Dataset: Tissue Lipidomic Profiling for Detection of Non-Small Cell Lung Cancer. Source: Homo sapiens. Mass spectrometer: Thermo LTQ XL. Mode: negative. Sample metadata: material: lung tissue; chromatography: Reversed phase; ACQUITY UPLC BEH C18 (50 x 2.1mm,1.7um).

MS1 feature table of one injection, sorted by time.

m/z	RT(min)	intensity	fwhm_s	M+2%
278.0565	7.51	1.4e5	32	-
186.0300	7.51	1.2e5	41	-
137.0344	7.51	1.1e5	43	-
117.0194	7.51	1.1e5	23	-
118.0397	7.51	1.0e5	45	-
132.0554	7.51	9.8e4	26	-
210.0302	7.51	8.6e4	7	-
174.0664	7.51	6.9e4	18	-
880.6057	7.53	8.3e5	23	17
279.0528	7.53	4.9e5	30	-
249.0420	7.53	1.0e5	24	-
171.0662	7.53	8.6e4	26	-
768.5518	7.53	8.6e4	15	-
279.0892	7.56	1.2e6	27	-
231.9312	7.56	3.7e5	63	-
278.0928	7.56	3.5e5	23	-
224.8030	7.56	2.7e5	25	-
316.7390	7.56	2.3e5	11	-
293.1759	7.56	1.9e5	49	-
249.0785	7.56	1.8e5	21	-
322.0829	7.56	1.1e5	18	-
101.0230	7.56	8.9e4	17	-
226.0365	7.56	8.2e4	26	-
126.9037	7.58	8.9e5	22	-
192.0223	7.58	7.9e5	56	-
381.0845	7.58	6.1e5	30	-
290.0688	7.58	2.2e5	28	-
371.1367	7.58	2.1e5	21	-
132.8666	7.58	1.6e5	40	-
133.0394	7.58	1.5e5	37	-
163.9072	7.58	1.3e5	17	-
148.0505	7.58	1.2e5	45	-
183.0666	7.58	8.1e4	11	-
159.0658	7.58	7.3e4	23	-
255.8436	7.58	6.9e4	24	-
129.0180	7.60	6.2e5	30	-
163.0251	7.60	2.5e5	22	-
351.0742	7.60	1.5e5	23	-
184.0507	7.60	1.1e5	49	-
342.1123	7.60	1.1e5	23	-
187.0411	7.60	9.4e4	13	-
162.9813	7.60	8.1e4	47	-
121.0394	7.62	2.0e5	50	-
108.0189	7.62	1.2e5	10	-
171.0190	7.62	1.1e5	66	-
123.9007	7.62	1.1e5	37	-
136.0504	7.62	9.9e4	13	-
154.0135	7.62	8.0e4	14	-
147.0188	7.64	2.0e5	44	-
459.0601	7.64	1.4e5	23	-
233.1544	7.64	8.6e4	31	-
265.1479	7.64	8.4e4	18	-
188.0457	7.64	7.9e4	29	-
339.2000	7.64	7.2e4	34	-
126.9037	7.66	1.3e6	8	-
664.4180	7.66	9.7e5	12	10
736.5190	7.66	8.4e5	10	-
145.6285	7.66	3.6e5	5	-
183.0302	7.66	1.7e5	57	-
122.0346	7.66	1.5e5	85	-
144.0555	7.66	1.5e5	35	-
763.5981	7.66	1.4e5	13	-
229.0250	7.66	1.2e5	23	-
159.0301	7.66	1.0e5	14	-
143.0239	7.66	1.0e5	56	-
612.5208	7.66	9.4e4	12	-
192.0301	7.66	7.3e4	26	-
135.0300	7.68	7.9e5	20	-
107.0237	7.68	2.6e5	35	-
584.2719	7.68	1.3e5	11	-
1065.6347	7.68	1.0e5	11	-
195.0501	7.68	1.0e5	27	-
205.0347	7.68	9.8e4	26	-
145.0031	7.68	7.4e4	15	-
179.0349	7.68	7.3e4	10	-
791.5049	7.68	7.1e4	10	-
626.5369	7.70	1.3e6	12	12
133.0129	7.70	8.2e5	10	-
119.0237	7.70	4.5e5	46	-
579.5108	7.70	2.3e5	10	-
146.0236	7.70	2.2e5	65	-
160.0505	7.70	1.5e5	47	-
158.9744	7.70	1.5e5	11	-
145.8794	7.70	1.4e5	12	-
143.0351	7.70	1.4e5	33	-
634.4873	7.70	1.3e5	9	-
177.0296	7.70	9.6e4	40	-
239.0572	7.70	7.2e4	15	-
582.4491	7.73	3.1e5	14	-
187.0249	7.73	1.3e5	24	-
821.5340	7.73	1.2e5	15	-
115.9193	7.73	1.2e5	8	-
624.5214	7.73	1.2e5	16	-
196.0619	7.73	7.8e4	33	-
698.9111	7.75	1.4e5	37	-
182.0461	7.75	7.5e4	39	-
582.5499	7.77	4.3e5	12	-
586.5223	7.77	2.1e5	18	-
115.0022	7.77	1.8e5	24	-
634.5227	7.79	3.3e5	11	-
